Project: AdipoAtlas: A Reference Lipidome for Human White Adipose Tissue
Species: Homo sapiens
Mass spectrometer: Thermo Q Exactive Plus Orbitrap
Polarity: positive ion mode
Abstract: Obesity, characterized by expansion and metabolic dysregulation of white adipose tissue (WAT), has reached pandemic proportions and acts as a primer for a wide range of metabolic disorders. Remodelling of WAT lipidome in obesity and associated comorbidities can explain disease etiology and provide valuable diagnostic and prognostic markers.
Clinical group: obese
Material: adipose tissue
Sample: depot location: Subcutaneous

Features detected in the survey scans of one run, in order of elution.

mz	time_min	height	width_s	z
146.980	22.44	2.7e6	11	-
717.600	22.45	1.9e6	10	-
118.065	22.45	1.8e6	3	-
764.675	22.47	4.2e6	11	1
769.631	22.47	3.7e6	12	1
790.691	22.50	3.0e6	19	1
795.647	22.50	2.7e6	19	1
785.605	22.50	1.3e6	10	1
811.620	22.50	1.0e6	19	1
102.092	22.52	3.0e6	16	-
118.065	22.52	1.9e6	5	-
214.084	22.54	2.3e6	5	-
214.095	22.54	1.8e6	23	-
159.030	22.54	1.3e6	18	-
214.098	22.54	5.3e5	4	-
226.951	22.55	4.1e6	115	-
158.964	22.55	9.7e5	20	-
214.084	22.57	1.8e6	7	-
149.023	22.58	3.1e6	20	-
214.085	22.58	2.5e6	17	-
223.096	22.59	1.8e6	67	-
805.706	22.60	2.6e6	8	1
214.096	22.60	1.6e6	4	-
403.357	22.60	8.2e5	8	1
827.688	22.61	7.3e5	7	1
159.011	22.63	2.8e6	188	-
121.123	22.64	1.5e6	129	-
163.133	22.64	5.2e5	233	-
821.662	22.65	3.4e6	11	1
816.707	22.65	3.3e6	12	1
837.636	22.65	1.2e6	11	1
103.956	22.66	8.7e5	58	-
114.092	22.67	1.7e6	7	-
159.030	22.67	1.2e6	8	-
149.023	22.68	3.5e6	6	-
141.000	22.69	5.8e6	5	-
226.951	22.70	4.5e6	9	-
294.939	22.70	5.2e5	115	-
177.055	22.72	3.5e6	46	-
146.980	22.72	2.4e6	4	-
